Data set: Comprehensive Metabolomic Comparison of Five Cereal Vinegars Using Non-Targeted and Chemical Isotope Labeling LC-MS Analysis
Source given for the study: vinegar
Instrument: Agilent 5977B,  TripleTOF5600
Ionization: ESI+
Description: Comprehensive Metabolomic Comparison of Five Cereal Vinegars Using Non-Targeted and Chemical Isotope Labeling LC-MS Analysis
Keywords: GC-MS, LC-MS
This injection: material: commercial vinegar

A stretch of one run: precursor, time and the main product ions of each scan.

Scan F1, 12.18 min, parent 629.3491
366.2314 (1.000)
480.2460 (0.255)
611.2162 (0.251)
169.0974 (0.157)
417.1454 (0.099)
498.2707 (0.086)
441.1737 (0.081)
282.1913 (0.081)
330.1660 (0.079)
369.2026 (0.074)
611.2829 (0.072)
286.1031 (0.066)
480.2148 (0.064)
141.1051 (0.063)

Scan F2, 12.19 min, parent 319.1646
178.0864 (1.000)
161.0618 (0.290)
143.0511 (0.265)
115.0565 (0.224)
206.0797 (0.213)
105.0711 (0.186)
248.1672 (0.158)
162.0618 (0.154)
160.0806 (0.153)
130.0600 (0.138)
153.1026 (0.117)
217.0906 (0.099)
146.0577 (0.098)
133.0608 (0.093)

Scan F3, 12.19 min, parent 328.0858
137.0595 (1.000)
164.1136 (0.957)
141.0705 (0.761)
86.0994 (0.694)
70.0677 (0.670)
229.0492 (0.646)
73.0329 (0.639)
162.0616 (0.544)
282.1014 (0.538)
123.0982 (0.474)
183.1126 (0.434)
169.0936 (0.417)
153.0748 (0.396)
152.0637 (0.395)

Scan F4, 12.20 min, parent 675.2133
675.2056 (1.000)
253.1395 (0.734)
194.0361 (0.429)
516.2297 (0.350)
657.1277 (0.263)
195.0851 (0.215)
141.0711 (0.183)
657.2816 (0.132)
578.3295 (0.123)
412.1448 (0.104)
213.1609 (0.075)

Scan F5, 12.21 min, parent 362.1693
197.0932 (1.000)
362.1690 (0.968)
120.0806 (0.825)
344.1800 (0.647)
127.0884 (0.590)
155.0838 (0.471)
166.0843 (0.300)
162.0715 (0.296)
259.1221 (0.281)
99.0940 (0.275)
318.1444 (0.207)
316.1220 (0.207)
72.0796 (0.185)
70.0689 (0.170)

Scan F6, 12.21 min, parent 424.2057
231.1350 (1.000)
265.1313 (0.473)
406.1573 (0.471)
86.0973 (0.418)
118.0482 (0.367)
120.0802 (0.327)
259.1251 (0.312)
406.2041 (0.260)
247.1466 (0.228)
145.0658 (0.175)
213.1281 (0.164)
154.0901 (0.150)
151.0847 (0.149)
310.1527 (0.142)

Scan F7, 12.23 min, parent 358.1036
183.0546 (1.000)
211.0491 (0.928)
72.0835 (0.593)
155.0587 (0.469)
156.0427 (0.373)
340.1675 (0.343)
217.1496 (0.336)
341.0912 (0.238)
358.1081 (0.216)
128.0505 (0.178)
226.0711 (0.150)
229.0644 (0.130)
152.0630 (0.123)
294.1113 (0.123)

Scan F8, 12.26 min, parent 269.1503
195.1497 (1.000)
70.0666 (0.302)
223.1440 (0.221)
251.1192 (0.214)
181.0729 (0.133)
269.1476 (0.114)
154.0676 (0.090)
98.0945 (0.075)
88.0382 (0.074)
168.0793 (0.060)
223.1268 (0.049)
208.0982 (0.048)
196.0629 (0.046)
152.0454 (0.041)

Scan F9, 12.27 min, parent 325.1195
229.0960 (1.000)
168.0784 (0.760)
181.0731 (0.716)
183.0914 (0.624)
307.2166 (0.560)
167.0661 (0.340)
209.0660 (0.300)
325.1182 (0.259)
307.1208 (0.224)
154.0677 (0.198)
227.0758 (0.180)
145.0308 (0.154)
184.0925 (0.152)
182.0841 (0.151)

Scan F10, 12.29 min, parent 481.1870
137.0612 (1.000)
481.1888 (0.544)
285.1180 (0.354)
463.2682 (0.328)
313.1098 (0.304)
421.1765 (0.254)
265.0885 (0.217)
225.0895 (0.200)
207.0903 (0.192)
297.1076 (0.164)
463.2083 (0.164)
421.1540 (0.157)
269.1197 (0.156)
179.0807 (0.153)

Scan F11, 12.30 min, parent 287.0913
256.1696 (1.000)
201.0607 (0.428)
195.1105 (0.361)
72.0838 (0.293)
244.1272 (0.269)
225.1359 (0.259)
163.0361 (0.248)
197.0700 (0.242)
171.0914 (0.225)
162.0561 (0.219)
243.1128 (0.202)
227.1191 (0.195)
113.0392 (0.183)
105.0713 (0.177)

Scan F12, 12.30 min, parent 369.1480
148.0771 (1.000)
323.1309 (0.761)
194.0835 (0.502)
146.0586 (0.474)
120.0814 (0.441)
162.1004 (0.372)
333.2206 (0.368)
323.1561 (0.290)
176.0652 (0.267)
237.0794 (0.248)
121.0638 (0.244)
217.1122 (0.237)
167.0735 (0.208)
200.0829 (0.199)

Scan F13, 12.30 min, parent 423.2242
405.0940 (1.000)
253.1191 (0.903)
152.1091 (0.831)
120.0799 (0.700)
86.0966 (0.626)
352.1349 (0.599)
405.1338 (0.572)
405.1963 (0.572)
377.1400 (0.551)
377.1654 (0.551)
342.1547 (0.525)
235.0923 (0.435)
150.0593 (0.348)
249.0614 (0.336)

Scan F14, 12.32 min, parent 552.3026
300.2003 (1.000)
323.0821 (0.878)
120.0807 (0.791)
282.1857 (0.744)
323.1015 (0.718)
534.2030 (0.650)
253.1208 (0.541)
419.2660 (0.485)
447.2679 (0.470)
247.1387 (0.465)
534.2519 (0.445)
72.0844 (0.401)
282.1692 (0.398)
219.1573 (0.394)

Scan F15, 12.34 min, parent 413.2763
86.0985 (1.000)
183.1497 (0.771)
211.1464 (0.756)
413.2720 (0.717)
185.1258 (0.706)
70.0665 (0.577)
229.1537 (0.519)
157.1333 (0.441)
132.1036 (0.221)
282.1898 (0.154)
116.0731 (0.153)
257.1275 (0.132)
199.1136 (0.129)
300.1915 (0.127)

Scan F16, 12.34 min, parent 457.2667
229.1167 (1.000)
86.0981 (0.481)
144.1025 (0.405)
314.2157 (0.379)
243.1301 (0.332)
209.1278 (0.325)
225.1170 (0.225)
439.1965 (0.224)
439.2722 (0.224)
215.1347 (0.204)
243.1492 (0.200)
72.0832 (0.200)
229.1538 (0.194)
439.0829 (0.179)

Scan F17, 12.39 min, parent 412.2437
198.1116 (1.000)
72.0826 (0.636)
170.1144 (0.430)
297.1801 (0.297)
215.1374 (0.252)
116.0722 (0.167)
394.1904 (0.155)
394.1433 (0.142)
152.1076 (0.140)
99.0442 (0.116)
394.2114 (0.103)
70.0666 (0.087)
55.0569 (0.075)
235.0947 (0.075)

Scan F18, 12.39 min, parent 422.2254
422.2246 (1.000)
351.1928 (0.319)
238.1054 (0.139)
305.1913 (0.079)
305.1755 (0.076)
404.1911 (0.049)
376.1428 (0.041)
238.1143 (0.040)
333.1797 (0.029)
404.1697 (0.026)
158.1057 (0.024)
70.0684 (0.024)
120.0816 (0.021)
116.0686 (0.021)

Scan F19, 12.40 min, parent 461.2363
348.1570 (1.000)
263.1344 (0.762)
348.1404 (0.463)
249.0859 (0.289)
330.1437 (0.285)
302.1547 (0.228)
443.2064 (0.220)
183.0801 (0.213)
443.1663 (0.165)
70.0689 (0.164)
265.1168 (0.128)
136.0700 (0.122)
233.0833 (0.120)
232.1083 (0.120)

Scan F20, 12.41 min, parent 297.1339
281.0521 (1.000)
248.9904 (0.817)
265.0238 (0.660)
197.0786 (0.555)
168.0746 (0.534)
196.0784 (0.505)
191.0015 (0.450)
297.1299 (0.449)
207.0338 (0.252)
205.0214 (0.250)
138.0538 (0.199)
167.0743 (0.168)
202.9993 (0.161)
169.0891 (0.132)

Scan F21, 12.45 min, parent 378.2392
185.1649 (1.000)
86.0978 (0.779)
72.0826 (0.402)
213.1617 (0.245)
120.0820 (0.175)
279.1696 (0.142)
166.0868 (0.119)
69.0725 (0.067)
55.0578 (0.057)
168.0896 (0.038)
265.1613 (0.036)
174.1115 (0.034)
167.0979 (0.033)
219.1498 (0.033)

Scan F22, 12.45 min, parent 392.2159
293.1490 (1.000)
149.0221 (0.481)
180.0627 (0.408)
150.0250 (0.291)
70.0673 (0.160)
150.0382 (0.154)
275.1821 (0.139)
374.1759 (0.093)
247.1306 (0.085)
249.1518 (0.076)
72.0819 (0.071)
374.2592 (0.069)
71.0887 (0.061)
154.0462 (0.059)

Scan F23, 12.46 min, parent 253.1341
235.1209 (1.000)
196.0979 (0.728)
253.1305 (0.621)
195.0871 (0.399)
154.0600 (0.234)
181.0748 (0.219)
219.0916 (0.216)
220.0961 (0.165)
155.0663 (0.142)
168.0725 (0.106)
233.1085 (0.105)
167.0780 (0.101)
217.0842 (0.096)
153.0594 (0.085)

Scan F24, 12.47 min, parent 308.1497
151.0743 (1.000)
91.0536 (0.206)
262.0886 (0.105)
119.0478 (0.059)
136.0481 (0.054)
290.1767 (0.053)
65.0389 (0.052)
171.0867 (0.047)
139.0683 (0.037)
95.0482 (0.035)
172.1063 (0.034)
121.0768 (0.026)
245.0995 (0.024)
136.0072 (0.024)

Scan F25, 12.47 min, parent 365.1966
347.1794 (1.000)
110.0736 (0.958)
121.0845 (0.886)
301.1288 (0.652)
86.0992 (0.598)
347.1485 (0.500)
162.1107 (0.410)
284.1034 (0.407)
249.9922 (0.339)
221.0970 (0.319)
220.0636 (0.319)
163.0961 (0.274)
257.1440 (0.258)
144.0864 (0.258)

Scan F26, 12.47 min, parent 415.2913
157.1313 (1.000)
185.1270 (0.745)
86.0981 (0.727)
231.1683 (0.621)
72.0821 (0.505)
397.1774 (0.501)
277.1086 (0.418)
140.0652 (0.372)
205.1036 (0.360)
175.0711 (0.332)
277.0826 (0.314)
293.0671 (0.242)
195.0839 (0.176)
185.1624 (0.171)

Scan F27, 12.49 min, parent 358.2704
86.0979 (1.000)
199.1810 (0.591)
227.1753 (0.188)
245.1855 (0.136)
69.0721 (0.096)
358.2669 (0.022)

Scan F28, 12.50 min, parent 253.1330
235.1211 (1.000)
219.0925 (0.253)
253.1315 (0.190)
220.0987 (0.170)
233.1107 (0.142)
161.0713 (0.086)
196.0990 (0.081)
167.0684 (0.071)
133.0742 (0.066)
218.0810 (0.063)
193.0859 (0.060)
77.0395 (0.055)
217.0744 (0.054)
195.0845 (0.043)

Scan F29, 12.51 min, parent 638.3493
638.3438 (1.000)
435.2638 (0.663)
492.2823 (0.633)
407.2650 (0.604)
549.3092 (0.515)
317.1822 (0.306)
209.0931 (0.209)
86.0975 (0.208)
376.1755 (0.193)
199.1809 (0.185)
294.1877 (0.147)
181.1002 (0.137)
620.3540 (0.127)
464.2817 (0.098)

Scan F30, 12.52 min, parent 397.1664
379.1451 (1.000)
361.1496 (0.375)
86.0987 (0.293)
164.0801 (0.253)
239.1498 (0.244)
273.0898 (0.196)
219.0757 (0.175)
217.1332 (0.175)
174.0830 (0.156)
333.1333 (0.144)
319.1143 (0.141)
292.0719 (0.135)
239.0931 (0.122)
87.1021 (0.074)

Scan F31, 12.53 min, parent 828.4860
471.2253 (1.000)
263.1386 (0.478)
199.1808 (0.271)
471.1805 (0.248)
471.2061 (0.234)
471.2998 (0.183)
227.1688 (0.163)
471.2576 (0.156)
828.4835 (0.138)
358.2669 (0.136)
713.2867 (0.128)
380.2664 (0.094)
70.0677 (0.070)
356.2489 (0.068)

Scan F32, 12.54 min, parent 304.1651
276.1686 (1.000)
209.1288 (0.619)
134.0958 (0.426)
70.0658 (0.257)
125.0726 (0.163)
154.0712 (0.089)
84.0823 (0.083)
304.1625 (0.073)
98.0622 (0.050)
120.0801 (0.044)
286.1834 (0.038)
153.0660 (0.033)
144.1023 (0.032)
151.1204 (0.026)

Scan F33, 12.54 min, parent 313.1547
313.1528 (1.000)
154.0857 (0.576)
267.1463 (0.311)
126.0902 (0.200)
251.1145 (0.191)
255.1124 (0.167)
295.1426 (0.151)
223.1232 (0.099)
221.1072 (0.082)
183.0920 (0.065)
227.1182 (0.062)
197.1039 (0.059)
208.0960 (0.053)
265.1302 (0.050)

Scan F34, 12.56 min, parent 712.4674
359.2698 (1.000)
199.1783 (0.719)
227.1752 (0.701)
228.1767 (0.422)
694.2692 (0.420)
271.0990 (0.396)
358.2729 (0.395)
200.1814 (0.355)
668.2656 (0.254)
358.2556 (0.251)
712.4648 (0.247)
86.0985 (0.241)
355.1751 (0.200)
410.2274 (0.199)

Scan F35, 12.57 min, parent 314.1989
155.0899 (1.000)
254.1713 (0.927)
154.0869 (0.876)
126.0912 (0.610)
314.2003 (0.500)
127.0936 (0.431)
244.0855 (0.333)
268.1536 (0.257)
268.1657 (0.232)
183.1481 (0.222)
296.1225 (0.135)
252.1350 (0.125)
182.0744 (0.119)
70.0701 (0.118)

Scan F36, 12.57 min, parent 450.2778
432.2122 (1.000)
432.2611 (0.852)
404.1780 (0.772)
166.0851 (0.672)
291.1719 (0.538)
237.1218 (0.525)
213.1726 (0.484)
248.0808 (0.448)
229.1534 (0.430)
186.1612 (0.430)
317.1462 (0.422)
307.1530 (0.415)
432.1149 (0.394)
432.1351 (0.394)

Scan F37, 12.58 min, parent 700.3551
682.1781 (1.000)
643.3452 (0.740)
567.2280 (0.695)
213.1256 (0.684)
654.1649 (0.653)
376.1841 (0.566)
349.1095 (0.422)
625.2330 (0.365)
154.0835 (0.317)
466.1870 (0.315)
152.0668 (0.315)
460.2360 (0.313)
408.2052 (0.295)
406.1206 (0.294)

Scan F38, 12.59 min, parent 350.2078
157.1337 (1.000)
86.0982 (0.832)
120.0809 (0.379)
166.0880 (0.303)
185.1292 (0.201)
350.2064 (0.075)
279.1776 (0.041)
332.2188 (0.039)
279.1656 (0.037)
103.0539 (0.036)
277.1835 (0.035)
332.1582 (0.030)

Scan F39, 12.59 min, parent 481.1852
137.0600 (1.000)
421.1648 (0.390)
297.1068 (0.255)
265.0917 (0.252)
194.0754 (0.235)
463.2679 (0.182)
285.1098 (0.154)
265.0752 (0.137)
205.0694 (0.121)
445.1791 (0.119)
193.0548 (0.117)
351.1172 (0.105)
350.1289 (0.105)
310.1204 (0.099)

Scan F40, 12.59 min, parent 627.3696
627.3713 (1.000)
282.1805 (0.357)
395.2701 (0.346)
211.1433 (0.236)
494.3336 (0.178)
367.2660 (0.129)
625.3775 (0.117)
183.1477 (0.112)
205.0397 (0.085)
185.1262 (0.078)
494.3153 (0.040)
609.2327 (0.038)
609.2606 (0.038)
609.2919 (0.038)

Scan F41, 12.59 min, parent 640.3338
525.2720 (1.000)
368.2342 (0.912)
396.2358 (0.425)
326.1492 (0.350)
86.0992 (0.342)
480.1651 (0.340)
622.1651 (0.194)
622.2651 (0.194)
524.1916 (0.178)
244.1399 (0.167)
376.1660 (0.151)
303.0679 (0.135)
287.1867 (0.131)
227.1021 (0.117)

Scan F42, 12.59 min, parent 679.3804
679.3891 (1.000)
661.2338 (0.546)
213.1239 (0.493)
227.1863 (0.218)
376.1979 (0.206)
214.1242 (0.169)
136.0721 (0.169)
458.2314 (0.165)
392.2090 (0.153)
378.1785 (0.150)
376.1669 (0.150)
325.1222 (0.139)
550.2749 (0.136)
356.2675 (0.109)

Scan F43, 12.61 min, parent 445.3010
86.0978 (1.000)
187.1443 (0.804)
245.1834 (0.717)
341.0264 (0.630)
212.1289 (0.583)
296.2073 (0.486)
201.1194 (0.468)
72.0830 (0.448)
445.3052 (0.397)
183.1067 (0.382)
252.1424 (0.374)
143.1216 (0.324)
189.1201 (0.324)
286.1426 (0.299)

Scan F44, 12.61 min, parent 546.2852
367.2142 (1.000)
303.1884 (0.940)
263.1454 (0.701)
546.2910 (0.589)
528.1589 (0.248)
500.2208 (0.242)
267.1716 (0.235)
410.0932 (0.219)
381.2233 (0.211)
169.1001 (0.187)
70.0671 (0.181)
275.1998 (0.179)
528.2415 (0.165)
195.0911 (0.151)

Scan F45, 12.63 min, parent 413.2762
86.0973 (1.000)
157.1296 (0.901)
185.1276 (0.819)
395.1591 (0.808)
229.1584 (0.610)
116.0694 (0.504)
298.2054 (0.374)
270.1636 (0.237)
167.0636 (0.233)
70.0674 (0.227)
195.0545 (0.151)
213.1000 (0.105)
291.1379 (0.092)
72.0790 (0.092)

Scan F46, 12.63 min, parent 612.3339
612.3389 (1.000)
368.1609 (0.837)
257.1284 (0.596)
240.0986 (0.542)
357.0748 (0.434)
481.2412 (0.288)
355.0695 (0.247)
481.2184 (0.192)
382.1978 (0.171)
594.3150 (0.160)
212.1102 (0.159)
147.0715 (0.132)
368.1378 (0.126)
196.1460 (0.122)

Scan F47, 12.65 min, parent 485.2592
86.0959 (1.000)
241.0801 (0.874)
354.1709 (0.693)
167.0736 (0.615)
326.1813 (0.547)
84.0431 (0.357)
214.1102 (0.285)
467.2675 (0.281)
195.0702 (0.242)
120.0792 (0.237)
162.0914 (0.220)
161.0892 (0.220)
261.1493 (0.210)
245.1902 (0.203)

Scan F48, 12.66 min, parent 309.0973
177.0535 (1.000)
145.0300 (0.783)
117.0339 (0.292)
149.0564 (0.214)
89.0405 (0.191)
79.0420 (0.109)
173.0993 (0.074)
141.0568 (0.063)
97.0261 (0.055)
134.0374 (0.041)
195.0584 (0.039)
135.0867 (0.037)
103.0563 (0.036)
153.0668 (0.035)

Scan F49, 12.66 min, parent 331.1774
331.1747 (1.000)
172.0858 (0.482)
145.0742 (0.327)
285.1714 (0.326)
218.0974 (0.082)
157.0648 (0.060)
130.0683 (0.042)
313.1630 (0.042)
239.1115 (0.041)
214.1086 (0.039)
313.0848 (0.038)
188.1143 (0.036)
188.0956 (0.033)
147.0886 (0.032)

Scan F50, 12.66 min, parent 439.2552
116.0678 (1.000)
86.0978 (0.521)
70.0680 (0.398)
324.2237 (0.384)
229.1538 (0.354)
422.1547 (0.317)
211.1436 (0.310)
183.1092 (0.268)
421.1843 (0.241)
183.1478 (0.229)
421.2249 (0.181)
326.2034 (0.159)
422.1776 (0.136)
207.0729 (0.127)

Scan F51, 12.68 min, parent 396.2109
396.2076 (1.000)
283.1269 (0.554)
297.1311 (0.183)
170.0442 (0.115)
310.1215 (0.115)
378.1717 (0.109)
378.1282 (0.103)
361.0824 (0.101)
378.2061 (0.092)
279.1292 (0.089)
237.1252 (0.082)
142.0444 (0.081)
140.0734 (0.073)
149.0220 (0.072)

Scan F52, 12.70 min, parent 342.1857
192.1120 (1.000)
84.0465 (0.170)
182.0845 (0.148)
296.1596 (0.141)
165.0503 (0.123)
342.1860 (0.114)
177.0935 (0.109)
183.1143 (0.093)
250.1373 (0.087)
241.1025 (0.085)
209.0954 (0.079)
196.0683 (0.077)
194.1193 (0.076)
190.0926 (0.076)

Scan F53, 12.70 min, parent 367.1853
367.1862 (1.000)
268.1187 (0.281)
167.0699 (0.161)
254.1165 (0.124)
349.1549 (0.117)
259.1451 (0.100)
235.1031 (0.096)
190.0899 (0.086)
335.0536 (0.086)
309.1479 (0.082)
110.0775 (0.082)
295.1634 (0.080)
147.0622 (0.076)
145.0741 (0.075)

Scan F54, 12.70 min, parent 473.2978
201.1214 (1.000)
243.1294 (0.824)
86.0967 (0.798)
197.1227 (0.605)
102.0574 (0.588)
309.1442 (0.517)
301.1226 (0.476)
245.1897 (0.429)
185.1709 (0.426)
342.2030 (0.398)
215.1366 (0.373)
229.1123 (0.356)
213.1628 (0.343)
455.2483 (0.334)

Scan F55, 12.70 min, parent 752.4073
752.4003 (1.000)
377.1872 (0.840)
376.1854 (0.689)
279.1362 (0.307)
280.1333 (0.267)
235.1396 (0.074)
717.2015 (0.053)
136.0774 (0.049)
708.2484 (0.047)
448.1806 (0.042)
546.2977 (0.041)
734.2685 (0.036)
71.0682 (0.028)
430.2048 (0.027)

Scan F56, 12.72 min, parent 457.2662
229.1205 (1.000)
201.1218 (0.901)
86.0971 (0.842)
144.1023 (0.743)
310.1079 (0.448)
70.0690 (0.362)
237.1102 (0.313)
215.1355 (0.261)
342.2136 (0.259)
439.2013 (0.213)
421.2169 (0.209)
182.0788 (0.206)
116.0695 (0.205)
293.1292 (0.174)

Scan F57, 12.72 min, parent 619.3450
619.3484 (1.000)
433.2447 (0.466)
169.1355 (0.416)
284.1647 (0.279)
197.1293 (0.265)
520.2792 (0.245)
454.2660 (0.239)
355.1934 (0.211)
454.2502 (0.208)
328.2131 (0.168)
383.2285 (0.153)
268.1635 (0.152)
328.2286 (0.140)
70.0682 (0.130)

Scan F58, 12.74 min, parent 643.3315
643.3366 (1.000)
625.3260 (0.500)
510.2953 (0.429)
492.2649 (0.239)
409.2473 (0.237)
510.2762 (0.199)
625.2891 (0.196)
215.1341 (0.194)
235.0941 (0.135)
607.1912 (0.120)
401.2080 (0.117)
86.0947 (0.108)
187.1455 (0.107)
233.1241 (0.104)

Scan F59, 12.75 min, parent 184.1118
169.0863 (1.000)
184.1111 (0.627)
168.0790 (0.538)
167.0704 (0.525)
141.0678 (0.310)
115.0531 (0.118)
154.0650 (0.111)
166.0644 (0.093)
128.0613 (0.091)
127.0567 (0.060)
140.0610 (0.059)
156.0821 (0.056)
126.0468 (0.054)
143.0728 (0.040)

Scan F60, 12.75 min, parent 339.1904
321.1444 (1.000)
267.1692 (0.657)
235.0919 (0.445)
86.0983 (0.331)
112.0395 (0.331)
163.0806 (0.257)
265.0891 (0.218)
210.1202 (0.194)
209.9995 (0.194)
182.0675 (0.181)
137.1065 (0.157)
69.0718 (0.148)
275.0978 (0.148)
177.0665 (0.119)

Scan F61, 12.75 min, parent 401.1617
284.0991 (1.000)
401.1583 (0.953)
86.0979 (0.906)
143.1157 (0.819)
231.1773 (0.763)
243.1364 (0.712)
72.0793 (0.578)
242.1433 (0.568)
312.0918 (0.564)
217.0829 (0.504)
383.1467 (0.491)
283.1365 (0.461)
270.1807 (0.450)
383.2013 (0.447)

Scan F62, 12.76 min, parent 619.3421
433.2365 (1.000)
619.3464 (0.986)
266.1521 (0.468)
169.1318 (0.329)
259.2047 (0.326)
409.2234 (0.256)
268.1692 (0.248)
601.2541 (0.248)
302.1093 (0.234)
355.2398 (0.191)
339.0905 (0.186)
182.0532 (0.171)
70.0672 (0.162)
454.2616 (0.162)

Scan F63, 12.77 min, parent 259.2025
86.0980 (1.000)
72.0830 (0.586)
146.1174 (0.444)
69.0721 (0.241)
55.0572 (0.103)
259.1992 (0.057)
185.1658 (0.055)
57.0598 (0.040)
56.0517 (0.022)

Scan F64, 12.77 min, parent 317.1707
86.0991 (1.000)
158.0806 (0.339)
132.0990 (0.310)
299.1336 (0.226)
253.0854 (0.182)
69.0707 (0.149)
271.1242 (0.108)
176.9913 (0.087)
187.1467 (0.067)
115.0519 (0.053)
90.0183 (0.047)
194.0740 (0.046)
84.0789 (0.045)
165.0793 (0.042)

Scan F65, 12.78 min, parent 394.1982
120.0833 (1.000)
235.1079 (0.803)
201.1238 (0.446)
376.1644 (0.218)
166.0979 (0.172)
263.0948 (0.171)
176.0706 (0.168)
165.0697 (0.162)
321.1379 (0.151)
130.0680 (0.128)
86.0994 (0.117)
394.1951 (0.111)
235.1318 (0.108)
132.0801 (0.097)

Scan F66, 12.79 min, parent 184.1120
169.0871 (1.000)
184.1103 (0.713)
168.0787 (0.536)
167.0701 (0.430)
141.0689 (0.340)
115.0551 (0.134)
156.0789 (0.114)
154.0637 (0.103)
128.0605 (0.080)
166.0637 (0.079)
139.0525 (0.073)
127.0522 (0.064)
140.0625 (0.052)
89.0375 (0.024)

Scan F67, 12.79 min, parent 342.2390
169.1334 (1.000)
70.0667 (0.695)
197.1276 (0.368)
146.1161 (0.198)
72.0826 (0.152)
342.2431 (0.131)
211.1069 (0.080)
296.1912 (0.078)
245.1890 (0.060)
296.1718 (0.055)
55.0568 (0.053)
183.0706 (0.052)
141.0984 (0.046)
171.1505 (0.042)

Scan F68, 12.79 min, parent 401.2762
143.1181 (1.000)
72.0833 (0.775)
231.1739 (0.602)
171.1133 (0.558)
341.1062 (0.423)
270.1817 (0.414)
401.2784 (0.306)
86.0989 (0.290)
225.1557 (0.275)
242.1467 (0.214)
183.0590 (0.207)
211.0591 (0.200)
284.1147 (0.193)
154.0561 (0.171)

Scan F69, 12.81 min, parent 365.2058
178.0857 (1.000)
163.0713 (0.441)
176.0661 (0.397)
161.0578 (0.379)
120.0834 (0.148)
347.1604 (0.108)
182.0804 (0.104)
319.0827 (0.103)
306.1208 (0.101)
171.0804 (0.101)
273.1153 (0.096)
115.0563 (0.093)
220.1584 (0.086)
206.0826 (0.083)

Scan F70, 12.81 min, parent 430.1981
430.1969 (1.000)
283.1244 (0.319)
184.0598 (0.170)
237.1236 (0.146)
182.0418 (0.094)
120.0827 (0.093)
132.0771 (0.080)
280.0850 (0.067)
265.1126 (0.065)
86.0948 (0.065)
188.0679 (0.055)
253.1114 (0.048)
239.1012 (0.046)
237.1125 (0.046)

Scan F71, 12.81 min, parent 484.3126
484.3178 (1.000)
183.1506 (0.440)
211.1489 (0.343)
282.1879 (0.264)
395.2697 (0.168)
296.1670 (0.136)
282.1725 (0.133)
203.1344 (0.120)
157.1321 (0.106)
70.0674 (0.101)
395.2398 (0.094)
185.1228 (0.072)
348.1946 (0.059)
337.1235 (0.058)

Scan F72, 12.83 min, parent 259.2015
86.0984 (1.000)
72.0825 (0.584)
146.1163 (0.394)
69.0719 (0.278)
57.0616 (0.102)
241.0895 (0.089)
172.0694 (0.075)
55.0621 (0.058)
185.1693 (0.058)
142.0635 (0.051)
153.0651 (0.035)
151.0551 (0.035)
144.1069 (0.034)
121.0617 (0.031)

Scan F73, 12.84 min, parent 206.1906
176.1416 (1.000)
160.1120 (0.511)
206.1912 (0.306)
161.1162 (0.228)
148.0775 (0.214)
134.0952 (0.170)
190.1584 (0.133)
177.1546 (0.106)
133.0851 (0.101)
149.0796 (0.092)
162.0804 (0.085)
132.0775 (0.067)
132.0908 (0.048)
148.1092 (0.041)

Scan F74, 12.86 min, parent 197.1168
133.1064 (1.000)
91.0565 (0.662)
105.0724 (0.498)
79.0575 (0.493)
71.0504 (0.438)
70.0693 (0.435)
169.1276 (0.361)
55.0576 (0.360)
67.0577 (0.341)
81.0712 (0.312)
77.0452 (0.274)
68.0552 (0.229)
107.0770 (0.215)
98.0576 (0.206)

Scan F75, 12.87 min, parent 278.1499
70.0676 (1.000)
112.0861 (0.121)
163.0872 (0.067)
134.0788 (0.050)
112.0391 (0.049)
232.0965 (0.047)
260.1093 (0.040)
164.0891 (0.040)
103.0544 (0.038)
206.9969 (0.036)
197.1105 (0.035)
162.0742 (0.031)
260.1635 (0.030)
136.0766 (0.029)

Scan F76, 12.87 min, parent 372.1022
267.9975 (1.000)
356.0735 (0.517)
266.9998 (0.421)
251.9659 (0.290)
250.9686 (0.273)
197.1279 (0.264)
251.9788 (0.163)
100.1140 (0.162)
269.9816 (0.159)
282.0393 (0.136)
282.0594 (0.127)
73.0466 (0.119)
249.9879 (0.102)
74.0492 (0.102)

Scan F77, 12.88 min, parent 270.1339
178.1211 (1.000)
178.1308 (0.622)
206.1227 (0.617)
91.0514 (0.547)
252.1137 (0.512)
178.0877 (0.478)
84.0446 (0.394)
70.0686 (0.360)
141.0585 (0.340)
211.0889 (0.312)
164.1098 (0.275)
138.0501 (0.253)
122.0583 (0.238)
252.1256 (0.228)

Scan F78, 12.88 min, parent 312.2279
238.1261 (1.000)
294.1476 (0.468)
86.0992 (0.382)
199.1478 (0.296)
211.0678 (0.224)
224.1007 (0.168)
217.0999 (0.165)
168.0775 (0.163)
239.1337 (0.130)
196.1094 (0.118)
199.1831 (0.098)
164.0854 (0.090)
165.0691 (0.081)
163.0849 (0.080)

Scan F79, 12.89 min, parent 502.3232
86.0978 (1.000)
354.1641 (0.703)
245.1858 (0.553)
240.1371 (0.504)
439.2636 (0.301)
326.1687 (0.277)
241.0880 (0.266)
371.2144 (0.258)
72.0819 (0.244)
326.1838 (0.225)
132.1008 (0.176)
343.1405 (0.142)
270.1007 (0.142)
213.0836 (0.140)

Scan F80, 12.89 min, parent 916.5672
899.5378 (1.000)
899.5072 (0.349)
147.1026 (0.178)
367.2348 (0.130)
131.0708 (0.069)
807.5304 (0.065)
807.4573 (0.051)
587.3638 (0.047)
587.3906 (0.047)
880.3951 (0.039)
295.1807 (0.033)
807.5015 (0.032)
590.2609 (0.032)
569.3592 (0.031)

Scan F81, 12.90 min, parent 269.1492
152.1022 (1.000)
82.0652 (0.573)
167.0708 (0.216)
110.0567 (0.210)
169.0717 (0.195)
170.1144 (0.174)
128.0653 (0.151)
217.0540 (0.147)
195.0835 (0.140)
68.0470 (0.124)
86.0894 (0.124)
79.0589 (0.089)
156.0600 (0.083)
155.0760 (0.083)

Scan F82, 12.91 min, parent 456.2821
456.2769 (1.000)
177.0555 (0.763)
183.1469 (0.472)
214.1181 (0.423)
70.0676 (0.422)
341.2377 (0.356)
145.0270 (0.318)
200.1024 (0.289)
243.1733 (0.281)
309.0887 (0.275)
144.1001 (0.274)
438.1548 (0.252)
228.1400 (0.218)
313.1845 (0.213)

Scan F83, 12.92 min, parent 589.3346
589.3310 (1.000)
282.1776 (0.288)
353.2190 (0.287)
424.2555 (0.215)
211.1455 (0.136)
183.1465 (0.131)
492.2436 (0.099)
237.1222 (0.086)
442.2553 (0.078)
418.0753 (0.076)
70.0690 (0.072)
297.1563 (0.064)
325.2135 (0.061)
256.1663 (0.060)

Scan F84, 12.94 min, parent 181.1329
139.0840 (1.000)
138.0777 (0.868)
181.1294 (0.623)
109.0738 (0.502)
137.0750 (0.260)
95.0647 (0.253)
110.0789 (0.155)
111.0932 (0.117)
54.9468 (0.082)
111.0836 (0.078)
107.0819 (0.077)
77.0446 (0.065)
68.0528 (0.061)
147.0842 (0.045)

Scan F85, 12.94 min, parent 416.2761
144.1016 (1.000)
257.1881 (0.324)
98.0988 (0.130)
86.0981 (0.123)
285.1773 (0.117)
370.1585 (0.113)
245.1839 (0.088)
221.1342 (0.064)
72.0848 (0.059)
76.0404 (0.056)
416.2734 (0.054)
69.0717 (0.053)
140.0738 (0.044)
132.1014 (0.037)

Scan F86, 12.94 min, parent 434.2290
263.1390 (1.000)
144.1024 (0.265)
70.0674 (0.248)
264.1485 (0.112)
120.0781 (0.075)
229.1470 (0.070)
241.1530 (0.069)
269.1440 (0.066)
272.0658 (0.060)
86.0967 (0.052)
186.0950 (0.050)
262.3033 (0.049)
98.0954 (0.046)
178.0802 (0.040)

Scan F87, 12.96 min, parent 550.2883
550.2838 (1.000)
395.2305 (0.121)
324.1966 (0.110)
355.1284 (0.086)
271.1133 (0.075)
228.1072 (0.069)
191.1412 (0.063)
175.0900 (0.061)
166.0428 (0.059)
321.1545 (0.055)
84.0816 (0.042)
407.1690 (0.031)
181.0673 (0.021)
167.0737 (0.020)

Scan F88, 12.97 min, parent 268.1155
268.1170 (1.000)
222.1346 (0.369)
250.1307 (0.165)
196.0784 (0.164)
97.0288 (0.154)
103.0567 (0.106)
182.0847 (0.106)
252.1279 (0.083)
91.0540 (0.075)
84.0505 (0.072)
137.0314 (0.061)
196.0926 (0.037)
141.0694 (0.031)
136.0856 (0.030)

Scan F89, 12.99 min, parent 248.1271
70.0683 (1.000)
230.1092 (0.735)
202.1245 (0.608)
120.0840 (0.562)
151.0744 (0.525)
124.0757 (0.508)
121.0652 (0.376)
174.1325 (0.301)
105.0676 (0.292)
145.0846 (0.275)
91.0579 (0.272)
220.1487 (0.254)
83.0738 (0.234)
136.0771 (0.199)

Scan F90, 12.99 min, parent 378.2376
120.0812 (1.000)
219.1485 (0.431)
279.1656 (0.264)
72.0827 (0.188)
247.1416 (0.179)
265.1124 (0.143)
265.1292 (0.062)
360.2116 (0.053)
247.1131 (0.047)
281.1620 (0.040)
55.0567 (0.040)
332.1631 (0.029)
103.0557 (0.028)
263.1822 (0.026)

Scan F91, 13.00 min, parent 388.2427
266.9971 (1.000)
355.0700 (0.554)
86.0980 (0.370)
281.0463 (0.306)
370.1387 (0.306)
388.2374 (0.279)
250.9706 (0.270)
129.0536 (0.208)
248.9934 (0.195)
73.0488 (0.171)
344.1864 (0.153)
166.0456 (0.137)
250.9596 (0.131)
120.0796 (0.123)
